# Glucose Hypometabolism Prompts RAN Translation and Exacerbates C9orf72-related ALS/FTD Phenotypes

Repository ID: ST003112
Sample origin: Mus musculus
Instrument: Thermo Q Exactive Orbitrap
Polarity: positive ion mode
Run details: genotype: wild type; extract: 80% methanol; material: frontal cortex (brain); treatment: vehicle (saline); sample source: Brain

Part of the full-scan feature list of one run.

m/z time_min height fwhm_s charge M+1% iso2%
298.955 11.17 6.1e4 9 - - -
172.059 11.19 5.0e5 13 - - -
85.047 11.19 4.0e5 11 - - -
170.041 11.19 2.9e5 14 - - -
394.148 11.19 1.6e5 7 - - -
185.164 11.19 1.4e5 437 - - -
159.156 11.19 1.4e5 25 - - -
333.059 11.19 1.2e5 7 - - -
144.138 11.19 1.2e5 11 - - -
82.065 11.19 5.6e4 14 - - -
125.070 11.21 4.6e5 44 - - -
80.049 11.21 1.2e5 6 - - -
177.038 11.25 1.5e5 7 - - -
232.081 11.25 1.5e5 9 - - -
508.108 11.25 1.1e5 5 - - -
479.129 11.25 9.8e4 11 - - -
190.089 11.25 8.7e4 9 - - -
142.086 11.25 6.5e4 8 - - -
112.039 11.25 4.9e4 12 - - -
94.052 11.25 4.1e4 7 - - -
204.086 11.27 4.1e5 9 - - -
279.154 11.27 3.6e5 24 - - -
451.165 11.27 2.4e5 9 1 18 -
347.227 11.27 1.8e5 13 - - -
383.037 11.27 1.3e5 5 - - -
130.056 11.27 1.2e5 12 - - -
351.138 11.27 1.1e5 5 - - -
332.076 11.27 8.7e4 14 - - -
297.106 11.27 4.4e4 5 - - -
511.095 11.29 3.8e5 9 - - -
130.055 11.29 3.3e5 18 - - -
247.092 11.29 2.4e5 32 - - -
192.023 11.29 2.1e5 12 - - -
326.094 11.29 2.0e5 9 - - -
98.060 11.29 9.8e4 9 - - -
116.070 11.31 5.0e5 18 - - -
185.091 11.31 1.5e5 11 - - -
206.047 11.31 1.4e5 11 - - -
148.033 11.31 1.3e5 4 - - -
352.053 11.31 1.2e5 11 - - -
306.128 11.31 1.0e5 12 - - -
291.154 11.31 8.7e4 8 - - -
345.082 11.31 8.4e4 7 - - -
340.026 11.31 8.3e4 11 - - -
124.039 11.31 7.6e4 9 - - -
126.102 11.31 6.4e4 9 - - -
342.068 11.31 5.9e4 6 - - -
318.201 11.33 2.2e5 9 - - -
431.071 11.33 1.3e5 8 - - -
169.078 11.33 8.2e4 6 - - -
115.063 11.33 5.8e4 12 - - -
241.154 11.33 5.4e4 6 - - -
157.133 11.33 5.2e4 13 - - -
74.023 11.35 3.4e5 5 - - -
790.100 11.35 1.2e5 7 - - -
452.154 11.35 6.2e4 6 - - -
291.063 11.35 5.8e4 6 - - -
309.128 11.35 5.5e4 25 - - -
329.003 11.35 2.7e4 7 - - -
140.106 11.37 1.3e5 382 - - -
213.093 11.37 7.3e4 39 - - -
204.133 11.37 6.8e4 13 - - -
215.093 11.37 6.6e4 29 - - -
186.184 11.37 6.4e4 14 - - -
176.091 11.37 6.3e4 7 - - -
213.123 11.37 5.5e4 8 - - -
153.065 11.37 5.2e4 17 - - -
348.044 11.37 4.3e4 7 - - -
306.074 11.39 3.4e5 22 1 19 -
232.139 11.39 2.6e5 14 - - -
178.008 11.39 1.3e5 9 - - -
314.073 11.39 1.3e5 9 - - -
345.139 11.39 1.2e5 11 - - -
115.050 11.39 1.2e5 9 - - -
156.963 11.39 1.1e5 8 - - -
770.119 11.39 7.1e4 11 - - -
154.086 11.39 6.4e4 7 - - -
291.129 11.39 6.0e4 6 - - -
512.139 11.39 6.0e4 6 - - -
387.068 11.39 5.9e4 6 - - -
124.999 11.39 5.8e4 11 - - -
148.079 11.41 4.8e5 54 1 18 -
134.050 11.41 3.9e5 11 1 16 14
273.118 11.41 2.2e5 13 - - -
111.055 11.41 2.1e5 120 - - -
323.100 11.41 1.6e5 21 - - -
275.134 11.41 1.6e5 11 - - -
134.051 11.41 1.6e5 8 - - -
130.045 11.41 1.5e5 13 - - -
290.079 11.41 1.3e5 35 - - -
233.164 11.41 1.3e5 8 - - -
214.098 11.41 1.2e5 22 - - -
163.053 11.41 8.9e4 11 - - -
426.045 11.41 8.3e4 18 - - -
108.080 11.41 8.2e4 374 - - -
251.068 11.41 8.1e4 11 - - -
233.133 11.41 8.0e4 11 - - -
172.169 11.41 7.2e4 7 - - -
167.048 11.41 5.7e4 11 - - -
159.076 11.41 5.5e4 11 - - -
298.100 11.43 5.1e5 8 1 18 -
134.048 11.43 4.0e5 8 1 15 13
134.040 11.43 2.9e5 7 - - -
288.118 11.43 2.0e5 13 - - -
259.091 11.43 1.5e5 7 - - -
151.086 11.43 1.3e5 25 - - -
281.097 11.43 1.2e5 8 - - -
241.226 11.43 1.1e5 386 - - -
267.081 11.43 1.0e5 8 - - -
212.104 11.43 8.6e4 25 - - -
559.093 11.43 4.7e4 11 - - -
288.064 11.43 3.1e4 8 - - -
288.073 11.43 2.8e4 12 - - -
134.039 11.45 4.0e5 11 - - -
234.146 11.45 3.5e5 9 - - -
408.088 11.45 1.6e5 8 - - -
422.104 11.45 1.4e5 6 - - -
177.032 11.45 1.2e5 21 - - -
212.084 11.45 1.0e5 24 - - -
247.047 11.45 9.7e4 9 - - -
172.152 11.45 9.3e4 375 - - -
136.075 11.45 8.1e4 387 - - -
366.112 11.45 5.6e4 7 - - -
285.118 11.47 3.9e5 12 - - -
277.115 11.47 2.2e5 9 - - -
241.030 11.47 1.6e5 13 - - -
242.062 11.47 1.4e5 8 - - -
262.139 11.47 1.2e5 12 - - -
297.033 11.47 1.0e5 6 - - -
328.124 11.47 9.7e4 20 - - -
84.080 11.47 7.9e4 8 - - -
185.070 11.47 7.8e4 21 - - -
391.100 11.47 7.5e4 6 - - -
89.059 11.47 7.5e4 7 - - -
157.073 11.47 7.2e4 21 - - -
308.065 11.47 6.5e4 18 - - -
173.128 11.47 3.4e4 32 - - -
137.073 11.47 2.6e4 8 - - -
244.078 11.49 2.9e5 8 - - -
255.057 11.49 2.4e5 8 - - -
198.096 11.49 1.8e5 12 - - -
444.235 11.49 9.6e4 14 - - -
332.155 11.49 8.6e4 9 - - -
112.999 11.49 8.6e4 8 - - -
440.131 11.49 7.3e4 15 - - -
208.081 11.49 6.9e4 9 - - -
150.054 11.49 6.4e4 17 - - -
173.091 11.49 5.9e4 376 - - -
310.112 11.51 5.1e5 29 1 13 -
233.076 11.51 3.7e5 10 - - -
276.154 11.51 3.3e5 10 - - -
203.052 11.51 3.1e5 8 - - -
470.142 11.51 2.8e5 20 - - -
416.070 11.51 2.1e5 10 - - -
446.044 11.51 1.5e5 12 - - -
184.065 11.51 1.4e5 15 - - -
184.081 11.51 1.2e5 12 - - -
292.101 11.51 7.6e4 28 - - -
188.055 11.51 5.8e4 10 - - -
442.183 11.51 5.8e4 9 - - -
165.113 11.51 5.5e4 12 - - -
146.165 11.51 5.5e4 17 - - -
390.081 11.51 4.4e4 8 - - -
289.078 11.53 2.1e5 11 - - -
449.108 11.53 1.6e5 13 - - -
247.139 11.53 1.4e5 10 - - -
271.031 11.53 6.6e4 8 - - -
194.102 11.53 5.9e4 16 - - -
323.107 11.53 5.9e4 8 - - -
89.071 11.53 5.9e4 28 - - -
557.088 11.53 5.5e4 6 - - -
95.060 11.55 3.2e5 374 - - -
228.026 11.55 2.7e5 8 - - -
250.050 11.55 2.6e5 13 - - -
143.023 11.55 2.4e5 12 - - -
219.097 11.55 2.3e5 14 - - -
249.107 11.55 1.5e5 10 - - -
377.176 11.55 1.1e5 10 - - -
337.123 11.55 1.0e5 10 - - -
285.068 11.55 8.2e4 10 - - -
99.055 11.55 7.4e4 372 - - -
258.144 11.55 6.8e4 10 - - -
249.143 11.55 6.4e4 14 - - -
198.167 11.55 5.9e4 31 - - -
120.966 11.55 5.3e4 29 - - -
508.169 11.55 4.5e4 18 - - -
156.101 11.55 4.1e4 22 - - -
193.143 11.55 4.1e4 7 - - -
531.134 11.55 3.5e4 12 - - -
565.081 11.57 4.9e5 8 1 11 -
325.091 11.57 1.4e5 13 - - -
263.086 11.57 1.3e5 10 - - -
179.981 11.57 8.3e4 13 - - -
395.159 11.57 6.8e4 11 - - -
205.117 11.57 6.1e4 8 - - -
147.112 11.57 4.7e4 26 - - -
607.036 11.57 4.2e4 10 - - -
637.132 11.57 4.1e4 8 - - -
140.081 11.57 3.6e4 365 - - -
205.034 11.59 3.9e5 26 - - -
519.177 11.59 3.5e5 27 1 20 -
172.060 11.59 3.3e5 12 - - -
305.026 11.59 2.9e5 19 - - -
183.052 11.59 2.3e5 13 - - -
706.099 11.59 2.2e5 8 - - -
290.144 11.59 1.7e5 10 - - -
331.088 11.59 1.5e5 8 - - -
847.117 11.59 1.3e5 6 - - -
443.081 11.59 1.2e5 14 - - -
587.063 11.59 6.8e4 11 - - -
261.193 11.59 5.3e4 13 - - -
471.145 11.59 5.1e4 18 - - -
120.055 11.59 4.9e4 200 - - -
125.107 11.59 4.6e4 107 - - -
156.065 11.59 4.6e4 36 - - -
423.139 11.59 4.5e4 5 - - -
145.985 11.59 4.1e4 25 - - -
358.162 11.59 4.0e4 7 - - -
112.039 11.59 3.9e4 361 - - -
150.112 11.59 3.6e4 11 - - -
142.032 11.61 4.6e5 10 - - -
380.121 11.61 4.5e5 11 1 15 -
335.133 11.61 1.8e5 19 1 21 -
562.093 11.61 1.1e5 11 - - -
466.019 11.61 1.0e5 13 - - -
174.075 11.61 6.7e4 26 - - -
132.081 11.61 6.1e4 16 - - -
319.123 11.61 5.3e4 8 - - -
730.044 11.61 4.7e4 6 - - -
170.081 11.61 4.6e4 18 - - -
536.163 11.61 4.6e4 65 - - -
610.181 11.61 4.0e4 18 - - -
259.128 11.61 3.9e4 10 - - -
206.077 11.61 3.5e4 17 - - -
400.146 11.61 3.1e4 10 - - -
194.084 11.63 2.8e5 33 - - -
343.010 11.63 1.8e5 14 - - -
142.033 11.63 1.5e5 12 - - -
163.053 11.63 1.1e5 20 - - -
315.157 11.63 6.9e4 11 - - -
327.007 11.63 6.2e4 23 - - -
259.112 11.63 5.2e4 26 - - -
584.099 11.63 5.0e4 8 - - -
270.147 11.63 4.6e4 11 - - -
123.091 11.63 4.0e4 369 - - -
340.026 11.63 3.7e4 16 - - -
184.096 11.63 3.7e4 18 - - -
113.107 11.63 3.2e4 31 - - -
235.912 11.63 2.8e4 11 - - -
302.062 11.65 4.9e5 15 1 12 -
268.102 11.65 4.1e5 26 1 11 -
112.086 11.65 4.1e5 65 - - -
142.020 11.65 3.3e5 12 - - -
252.071 11.65 2.6e5 11 - - -
248.031 11.65 5.2e4 13 - - -
186.033 11.65 5.2e4 42 - - -
128.081 11.65 4.8e4 46 - - -
795.098 11.65 4.4e4 5 - - -
233.914 11.65 3.7e4 11 - - -
286.102 11.65 3.7e4 5 - - -
130.122 11.65 3.1e4 7 - - -
372.044 11.67 2.6e5 11 - - -
260.052 11.67 2.1e5 11 - - -
513.063 11.67 2.1e5 10 - - -
654.081 11.67 8.4e4 10 - - -
137.065 11.67 7.0e4 147 - - -
240.002 11.67 4.1e4 6 - - -
134.071 11.67 3.2e4 7 - - -
145.133 11.67 3.1e4 12 - - -
274.067 11.69 1.7e5 11 - - -
195.005 11.69 1.2e5 9 - - -
314.038 11.69 9.9e4 11 - - -
535.044 11.69 6.1e4 10 - - -
227.060 11.69 5.3e4 10 - - -
319.089 11.69 4.0e4 12 - - -
185.989 11.69 3.7e4 6 - - -
137.107 11.69 3.3e4 12 - - -
216.160 11.69 3.0e4 11 - - -
176.066 11.71 4.0e5 6 - - -
231.025 11.71 3.9e5 11 - - -
202.070 11.71 3.3e5 8 - - -
140.010 11.71 2.4e5 11 - - -
284.052 11.71 2.3e5 11 - - -
116.010 11.71 2.3e5 11 - - -
248.052 11.71 2.2e5 11 - - -
98.984 11.71 1.5e5 12 - - -
207.123 11.71 1.1e5 327 - - -
115.039 11.71 8.7e4 10 - - -
167.081 11.71 7.8e4 374 - - -
133.074 11.71 6.9e4 8 - - -
214.047 11.71 5.9e4 7 - - -
150.075 11.71 5.1e4 12 - - -
364.062 11.71 4.9e4 10 - - -
133.049 11.71 4.5e4 6 - - -
140.070 11.71 3.7e4 20 - - -
280.101 11.73 3.5e5 43 - - -
394.026 11.73 1.5e5 10 - - -
230.101 11.73 5.4e4 8 - - -
190.047 11.73 4.4e4 7 - - -
324.044 11.73 4.3e4 10 - - -
152.081 11.73 4.2e4 24 - - -
97.028 11.73 2.9e4 8 - - -
168.076 11.73 2.8e4 7 - - -
261.118 11.75 1.7e5 11 - - -
127.086 11.75 7.1e4 368 - - -
253.007 11.77 2.0e5 13 - - -
134.049 11.77 5.5e4 14 - - -
124.112 11.77 4.1e4 14 - - -
120.065 11.79 4.0e5 8 - - -
242.076 11.79 3.1e5 11 1 11 -
238.091 11.79 2.0e5 19 - - -
701.095 11.79 1.3e5 12 - - -
159.112 11.79 1.3e5 379 - - -
195.002 11.79 5.8e4 8 - - -
82.048 11.79 5.0e4 31 - - -
133.073 11.79 4.9e4 19 - - -
209.020 11.79 4.4e4 10 - - -
132.054 11.79 3.4e4 10 - - -
148.055 11.81 2.4e5 11 - - -
292.112 11.81 1.6e5 14 - - -
134.039 11.81 8.6e4 7 - - -
395.066 11.81 7.8e4 19 - - -
174.127 11.81 7.4e4 372 - - -
346.125 11.81 7.4e4 12 - - -
120.080 11.81 5.5e4 292 - - -
102.066 11.81 5.1e4 230 - - -
259.091 11.81 4.8e4 11 - - -
331.075 11.81 4.3e4 18 - - -
346.159 11.81 4.3e4 16 - - -
234.096 11.81 3.8e4 16 - - -
163.079 11.81 3.5e4 18 - - -
250.091 11.83 2.3e5 11 - - -
230.041 11.83 2.0e5 22 - - -
255.063 11.83 1.8e5 11 - - -
206.065 11.83 1.6e5 10 - - -
323.108 11.83 1.1e5 13 - - -
257.088 11.83 1.1e5 16 - - -
182.063 11.83 9.9e4 12 - - -
339.055 11.83 6.6e4 12 - - -
269.073 11.83 6.2e4 8 - - -
185.114 11.83 5.6e4 17 - - -
112.075 11.83 5.3e4 359 - - -
339.068 11.83 5.0e4 8 - - -
279.117 11.83 4.7e4 11 - - -
79.989 11.83 4.4e4 19 - - -
251.068 11.83 4.3e4 31 - - -
198.055 11.83 4.2e4 11 - - -
148.069 11.83 4.2e4 10 - - -
291.063 11.83 3.9e4 18 - - -
317.073 11.85 3.6e5 12 - - -
157.060 11.85 2.5e5 14 - - -
262.138 11.85 2.3e5 10 - - -
276.013 11.85 2.2e5 10 - - -
217.081 11.85 1.5e5 18 - - -
74.023 11.85 1.4e5 12 - - -
276.154 11.85 1.3e5 13 - - -
297.980 11.85 1.3e5 8 - - -
177.052 11.85 1.2e5 14 - - -
241.985 11.85 1.0e5 13 - - -
582.058 11.85 8.4e4 11 - - -
309.164 11.85 6.1e4 16 - - -
135.041 11.85 5.7e4 11 - - -
228.122 11.85 4.7e4 45 - - -
222.000 11.85 4.2e4 20 - - -
153.076 11.85 3.8e4 194 - - -
212.031 11.85 3.6e4 13 - - -
150.091 11.85 3.5e4 12 - - -
106.049 11.87 4.2e5 19 - - -
187.071 11.87 1.7e5 11 - - -
304.160 11.87 1.7e5 12 - - -
199.034 11.87 1.5e5 13 - - -
254.031 11.87 1.1e5 12 - - -
466.060 11.87 1.1e5 11 - - -
564.096 11.87 7.0e4 10 - - -
206.084 11.87 5.4e4 10 - - -
177.086 11.87 5.1e4 24 - - -
221.002 11.87 4.1e4 7 - - -
389.058 11.87 3.7e4 12 - - -
488.042 11.87 3.6e4 7 - - -
273.118 11.87 3.4e4 7 - - -
120.065 11.89 4.5e5 20 - - -
122.027 11.89 1.3e5 26 - - -
347.023 11.89 1.2e5 12 - - -
484.275 11.89 9.6e4 13 - - -
170.096 11.89 7.5e4 376 - - -
389.130 11.89 6.4e4 11 - - -
210.075 11.89 6.1e4 11 - - -
260.033 11.89 5.8e4 17 - - -
223.089 11.89 5.3e4 7 - - -
308.066 11.89 4.3e4 17 - - -
296.054 11.89 4.2e4 10 - - -
213.047 11.89 3.8e4 11 - - -
550.107 11.89 3.7e4 7 - - -
193.133 11.89 3.5e4 44 - - -
216.160 11.89 3.3e4 6 - - -
191.065 11.91 4.8e5 22 1 6 -
198.044 11.91 2.1e5 12 - - -
500.089 11.91 1.7e5 10 - - -
176.061 11.91 1.2e5 13 - - -
198.049 11.91 1.2e5 12 - - -
